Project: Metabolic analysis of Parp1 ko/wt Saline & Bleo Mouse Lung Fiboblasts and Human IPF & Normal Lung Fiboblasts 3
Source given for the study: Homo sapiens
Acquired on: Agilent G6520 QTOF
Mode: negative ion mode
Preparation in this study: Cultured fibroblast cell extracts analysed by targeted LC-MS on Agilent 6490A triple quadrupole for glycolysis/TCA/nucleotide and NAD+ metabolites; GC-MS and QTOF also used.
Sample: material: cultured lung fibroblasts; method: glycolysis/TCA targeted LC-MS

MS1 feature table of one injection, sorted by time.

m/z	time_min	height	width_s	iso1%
325.183	32.05	5.9e2	30	-
276.930	32.05	5.4e2	10	-
828.988	32.05	5.0e2	15	-
332.917	32.07	8.1e2	19	-
269.245	32.07	7.0e2	22	-
174.956	32.07	7.0e2	9	-
347.010	32.07	6.0e2	27	-
352.857	32.07	5.0e2	17	-
287.911	32.07	4.8e2	34	-
195.031	32.09	7.0e2	17	-
345.085	32.09	5.0e2	20	-
435.084	32.12	1.0e3	54	34
796.019	32.12	6.0e2	56	-
272.883	32.14	7.2e2	16	-
357.931	32.15	9.8e2	33	-
262.058	32.15	5.7e2	8	-
151.052	32.15	5.5e2	9	-
113.020	32.15	5.5e2	8	-
1008.007	32.17	1.2e3	41	-
757.972	32.17	6.0e2	9	-
960.967	32.17	5.7e2	15	-
884.011	32.17	5.1e2	32	-
130.088	32.19	5.2e2	34	-
263.051	32.20	8.8e2	11	-
253.216	32.20	8.2e2	38	-
199.168	32.20	7.5e2	39	-
223.021	32.20	7.4e2	39	-
183.004	32.20	6.5e2	50	-
299.005	32.22	7.2e2	7	-
190.011	32.22	5.4e2	10	-
234.920	32.24	9.0e2	19	-
174.953	32.27	7.7e2	14	-
181.000	32.27	5.0e2	45	-
293.178	32.28	8.1e2	32	-
388.823	32.28	5.6e2	9	-
271.083	32.30	1.0e3	24	-
263.055	32.33	8.4e2	9	-
336.899	32.33	7.2e2	12	-
940.993	32.33	6.1e2	9	-
332.913	32.33	6.1e2	21	-
174.957	32.33	6.0e2	9	-
248.040	32.35	1.1e3	9	-
174.989	32.35	6.9e2	7	-
882.022	32.35	5.3e2	23	-
271.154	32.37	5.6e2	42	-
388.815	32.37	4.9e2	17	-
176.986	32.38	8.3e2	22	-
311.168	32.38	7.6e2	32	-
608.095	32.40	5.8e2	10	-
234.922	32.42	8.6e2	39	-
138.019	32.42	5.8e2	43	-
417.078	32.43	5.8e2	17	-
272.882	32.45	6.8e2	27	-
968.994	32.47	5.5e2	7	-
234.003	32.47	4.9e2	31	-
269.244	32.48	7.2e2	34	-
116.075	32.48	5.7e2	9	-
994.028	32.52	8.4e2	183	-
1036.064	32.52	5.6e2	27	-
449.092	32.52	5.4e2	15	-
345.086	32.52	4.8e2	22	-
241.214	32.53	1.1e3	11	-
1080.010	32.53	7.2e2	140	-
209.068	32.53	6.1e2	9	-
316.062	32.55	5.2e2	6	-
248.040	32.57	8.4e2	10	-
469.939	32.57	5.2e2	14	-
249.974	32.58	6.4e2	72	-
116.971	32.60	1.2e3	61	-
1034.993	32.60	6.9e2	48	-
208.069	32.62	1.2e3	12	-
347.011	32.62	5.8e2	5	-
262.063	32.62	5.4e2	12	-
274.054	32.62	5.1e2	11	-
263.053	32.63	1.2e3	36	-
177.039	32.65	9.9e2	10	-
969.010	32.68	6.2e2	16	-
709.938	32.68	6.0e2	43	-
336.895	32.70	1.2e3	22	-
130.088	32.70	6.3e2	9	-
286.102	32.70	5.4e2	6	-
233.922	32.72	7.8e2	6	-
272.882	32.72	5.4e2	13	-
136.894	32.72	5.2e2	10	-
352.855	32.73	5.6e2	24	-
314.901	32.75	6.0e2	14	-
201.038	32.75	5.4e2	19	-
248.042	32.77	1.2e3	40	-
293.177	32.78	7.6e2	13	-
603.957	32.78	6.7e2	33	-
199.170	32.80	7.3e2	6	-
223.024	32.80	6.7e2	15	-
195.031	32.80	5.5e2	17	-
176.985	32.83	1.1e3	11	-
174.990	32.83	7.9e2	9	-
1034.986	32.85	6.7e2	15	-
274.049	32.86	6.4e2	17	-
176.989	32.88	7.6e2	11	-
1036.069	32.90	5.9e2	62	-
305.018	32.91	9.2e2	35	-
449.096	32.91	5.9e2	22	-
241.217	32.93	1.3e3	63	-
257.924	32.93	6.5e2	29	-
158.082	32.93	4.8e2	16	-
152.935	32.95	6.2e2	21	-
211.061	32.95	5.4e2	16	-
259.919	32.96	4.8e2	15	-
1008.003	32.98	1.1e3	50	-
962.993	32.98	5.8e2	39	-
608.102	32.98	5.6e2	35	-
325.014	32.98	5.4e2	7	-
347.013	32.98	4.8e2	17	-
262.062	33.00	6.9e2	23	-
276.932	33.00	5.3e2	6	-
423.086	33.00	5.0e2	24	-
481.965	33.01	1.3e3	5	-
1090.034	33.01	1.2e3	6	-
693.970	33.01	1.1e3	59	-
882.018	33.01	9.8e2	21	-
897.017	33.01	9.3e2	25	-
136.891	33.01	8.3e2	71	-
889.018	33.01	8.2e2	7	-
603.958	33.01	7.8e2	64	-
305.248	33.01	7.5e2	12	-
593.974	33.01	7.0e2	9	-
757.979	33.01	6.6e2	76	-
709.942	33.01	5.9e2	17	-
223.019	33.01	5.8e2	16	-
250.039	33.01	5.7e2	8	-
866.995	33.01	5.5e2	5	-
1005.008	33.01	5.3e2	122	-
808.123	33.01	5.2e2	7	-
866.003	33.01	5.2e2	45	-
503.963	33.01	5.0e2	6	-
883.000	33.01	4.9e2	24	-
253.216	33.03	1.1e3	31	-
293.175	33.03	6.4e2	14	-
138.017	33.03	6.2e2	16	-
311.168	33.03	6.2e2	24	-
796.028	33.03	5.4e2	11	-
387.021	33.03	5.0e2	8	-
263.052	33.05	1.0e3	13	-
288.910	33.05	8.5e2	12	-
796.013	33.05	7.0e2	15	-
1043.031	33.05	4.8e2	8	-
174.954	33.06	8.2e2	47	-
130.088	33.06	8.1e2	3	-
305.018	33.08	9.7e2	28	-
469.940	33.08	6.9e2	11	-
138.021	33.08	6.3e2	7	-
1010.021	33.08	5.7e2	86	-
1034.992	33.10	6.8e2	101	-
858.974	33.10	5.0e2	25	-
225.077	33.11	7.0e2	19	-
293.179	33.11	6.7e2	25	-
265.147	33.11	5.0e2	19	-
1006.975	33.15	6.1e2	65	-
152.932	33.15	5.2e2	14	-
435.082	33.16	1.1e3	74	-
209.932	33.16	6.5e2	21	-
234.924	33.16	6.3e2	13	-
593.983	33.16	5.1e2	7	-
969.003	33.18	6.1e2	4	-
299.001	33.20	8.5e2	43	-
130.087	33.21	6.0e2	11	-
984.989	33.21	5.5e2	30	-
271.160	33.23	6.1e2	20	-
209.066	33.25	6.1e2	10	-
271.156	33.25	5.8e2	40	-
177.040	33.26	9.3e2	12	-
121.035	33.26	8.1e2	10	-
249.975	33.28	6.5e2	29	-
223.024	33.28	6.1e2	8	-
336.894	33.28	5.5e2	8	-
176.986	33.30	9.4e2	41	-
234.922	33.30	7.2e2	15	-
272.882	33.30	6.8e2	38	-
190.013	33.30	6.1e2	20	-
593.974	33.30	5.7e2	62	-
265.150	33.30	5.3e2	10	-
185.151	33.31	5.5e2	11	-
339.030	33.31	5.3e2	18	-
1022.048	33.31	5.3e2	14	-
209.069	33.35	7.8e2	5	-
281.249	33.36	1.0e3	14	-
173.956	33.36	6.9e2	22	-
997.299	33.36	5.0e2	5	-
311.171	33.38	6.6e2	13	-
113.020	33.38	4.8e2	23	-
248.044	33.40	9.4e2	8	-
325.015	33.40	7.2e2	23	-
138.018	33.40	6.1e2	13	-
284.270	33.41	1.0e3	5	-
174.954	33.41	7.4e2	35	-
250.038	33.41	5.6e2	4	-
330.918	33.43	1.1e3	42	34
233.921	33.46	5.2e2	9	-
436.087	33.46	5.1e2	22	-
288.907	33.49	1.0e3	13	-
299.003	33.49	7.0e2	25	-
293.176	33.49	6.6e2	11	-
116.971	33.51	1.2e3	26	-
978.969	33.51	1.1e3	10	-
709.933	33.51	6.1e2	7	-
796.025	33.51	5.3e2	15	-
417.072	33.53	8.0e2	20	-
177.038	33.53	5.8e2	13	-
897.026	33.53	5.2e2	10	-
195.033	33.54	7.3e2	20	-
171.100	33.56	7.3e2	12	-
157.084	33.56	4.8e2	6	-
211.063	33.58	5.4e2	11	-
469.942	33.59	5.0e2	6	-
984.996	33.61	5.1e2	13	-
176.988	33.63	1.1e3	22	-
325.015	33.63	6.7e2	16	-
298.999	33.63	6.7e2	13	-
303.231	33.63	6.1e2	9	-
180.999	33.63	4.8e2	11	-
136.890	33.64	7.9e2	17	-
866.998	33.64	5.7e2	27	-
435.083	33.66	1.3e3	16	-
209.932	33.66	6.8e2	26	-
209.934	33.68	9.3e2	20	-
262.062	33.68	5.6e2	22	-
225.081	33.68	5.6e2	13	-
311.168	33.68	4.8e2	12	-
253.215	33.69	9.7e2	24	-
271.085	33.69	6.3e2	29	-
152.933	33.69	5.4e2	12	-
183.003	33.71	6.6e2	48	-
314.909	33.71	5.7e2	15	-
181.001	33.71	5.2e2	11	-
388.818	33.71	4.8e2	43	-
272.882	33.73	6.4e2	25	-
897.024	33.73	5.0e2	8	-
693.970	33.78	8.3e2	58	-
257.923	33.78	6.0e2	36	-
286.102	33.78	6.0e2	6	-
259.917	33.79	4.9e2	8	-
288.909	33.81	1.0e3	15	-
417.069	33.81	7.8e2	18	-
177.041	33.81	7.7e2	19	-
116.926	33.81	5.6e2	15	-
274.052	33.83	6.9e2	64	-
293.178	33.83	6.2e2	19	-
884.006	33.83	6.2e2	28	-
1010.023	33.83	4.8e2	19	-
305.019	33.84	6.4e2	24	-
347.008	33.84	5.0e2	28	-
969.000	33.86	7.2e2	63	-
796.020	33.86	6.7e2	47	-
897.013	33.86	5.4e2	17	-
241.216	33.88	1.1e3	34	-
211.064	33.88	6.9e2	14	-
209.067	33.89	6.6e2	21	-
136.892	33.89	6.4e2	14	-
608.102	33.89	5.8e2	36	-
259.921	33.89	4.8e2	16	-
288.904	33.91	7.6e2	6	-
181.002	33.91	4.8e2	6	-
235.179	33.93	1.0e3	17	-
293.175	33.93	7.3e2	13	-
715.973	33.94	7.1e2	32	-
177.036	33.94	6.6e2	14	-
223.021	33.96	1.0e3	16	-
250.039	33.96	6.5e2	7	-
152.933	33.96	5.2e2	11	-
1036.070	33.98	7.1e2	18	-
325.179	33.98	5.5e2	7	-
298.998	33.99	6.8e2	12	-
233.923	33.99	6.4e2	42	-
311.167	33.99	5.7e2	46	-
174.989	34.01	8.4e2	42	-
136.935	34.01	7.6e2	31	-
269.244	34.01	7.6e2	32	-
257.926	34.01	7.2e2	44	-
263.050	34.03	1.1e3	12	-
253.218	34.03	7.9e2	12	-
325.015	34.03	6.9e2	24	-
305.022	34.03	6.2e2	9	-
884.007	34.03	6.1e2	17	-
225.078	34.03	5.3e2	40	-
151.052	34.04	5.2e2	9	-
262.062	34.04	5.0e2	16	-
281.247	34.06	1.1e3	55	-
336.896	34.06	8.6e2	21	-
329.090	34.06	5.0e2	10	-
248.046	34.07	1.0e3	6	-
177.040	34.07	9.4e2	22	-
234.921	34.07	7.5e2	18	-
897.028	34.07	5.6e2	10	-
235.182	34.09	8.2e2	8	-
138.019	34.09	7.6e2	21	-
345.087	34.09	4.8e2	10	-
288.909	34.12	9.5e2	47	-
757.985	34.12	5.1e2	13	-
174.953	34.14	6.8e2	55	-
233.925	34.14	6.4e2	13	-
1005.003	34.14	6.2e2	14	-
269.244	34.16	7.6e2	11	-
796.018	34.16	5.6e2	39	-
130.089	34.16	5.1e2	11	-
271.087	34.17	5.7e2	24	-
339.032	34.17	5.5e2	35	-
305.015	34.19	6.6e2	11	-
314.903	34.19	6.5e2	8	-
171.100	34.21	9.0e2	54	-
209.068	34.21	6.7e2	33	-
352.857	34.21	5.8e2	10	-
962.996	34.21	4.9e2	43	-
1006.986	34.22	5.7e2	30	-
709.935	34.22	4.9e2	10	-
195.031	34.24	5.6e2	21	-
263.051	34.26	9.4e2	21	-
449.093	34.27	5.2e2	17	-
176.986	34.29	1.0e3	21	-
234.924	34.29	5.8e2	15	-
347.005	34.29	5.1e2	8	-
354.854	34.29	5.0e2	8	-
250.035	34.29	4.8e2	8	-
209.933	34.31	5.5e2	16	-
341.002	34.31	5.0e2	12	-
269.247	34.32	5.7e2	8	-
449.099	34.34	6.3e2	61	-
265.146	34.36	5.9e2	40	-
234.919	34.36	5.8e2	11	-
233.924	34.36	5.8e2	16	-
151.052	34.36	5.4e2	10	-
136.891	34.37	7.2e2	64	-
1036.072	34.37	5.1e2	10	-
174.990	34.39	9.3e2	9	-
299.001	34.39	6.5e2	21	-
909.996	34.39	5.1e2	21	-
235.178	34.41	9.2e2	14	-
994.023	34.41	9.0e2	10	-
305.021	34.41	7.7e2	12	-
999.013	34.41	7.5e2	56	-
332.911	34.42	5.1e2	4	-
271.083	34.44	6.4e2	18	-
259.922	34.44	6.2e2	10	-
130.086	34.44	6.0e2	15	-
152.930	34.44	4.8e2	10	-
250.033	34.46	5.1e2	5	-
305.249	34.46	4.8e2	21	-
325.018	34.47	7.3e2	8	-
345.084	34.47	6.3e2	14	-
347.005	34.47	5.2e2	5	-
312.904	34.49	8.0e2	11	-
339.026	34.49	6.5e2	14	-
234.922	34.49	5.3e2	10	-
388.823	34.49	4.9e2	11	-
314.908	34.51	5.3e2	12	-
138.018	34.51	4.8e2	13	-
999.019	34.52	7.5e2	32	-
994.023	34.52	6.3e2	8	-
608.100	34.52	6.0e2	11	-
709.940	34.54	4.9e2	18	-
177.041	34.56	8.9e2	12	-
157.083	34.56	5.2e2	9	-
249.973	34.57	6.0e2	61	-
241.218	34.59	1.1e3	35	-
968.995	34.61	6.8e2	21	-
262.061	34.61	6.0e2	25	-
235.181	34.62	1.0e3	31	-
299.004	34.62	6.9e2	21	-
142.020	34.62	6.0e2	11	-
1036.059	34.62	5.0e2	15	-
316.062	34.67	5.1e2	24	-
271.156	34.69	7.1e2	14	-
209.069	34.69	6.1e2	7	-
195.031	34.69	5.6e2	12	-
158.126	34.72	6.6e2	20	-
1005.008	34.77	5.6e2	34	-
263.052	34.79	1.1e3	11	-
225.082	34.80	5.4e2	10	-
345.083	34.84	7.3e2	14	-
262.065	34.84	5.2e2	12	-
176.988	34.85	8.9e2	17	-
715.973	34.85	8.6e2	14	-
242.178	34.85	8.5e2	16	-
481.966	34.85	7.5e2	5	-
332.914	34.85	6.8e2	10	-
177.040	34.85	5.6e2	6	-
276.929	34.90	6.3e2	8	-
209.064	34.92	5.7e2	11	-
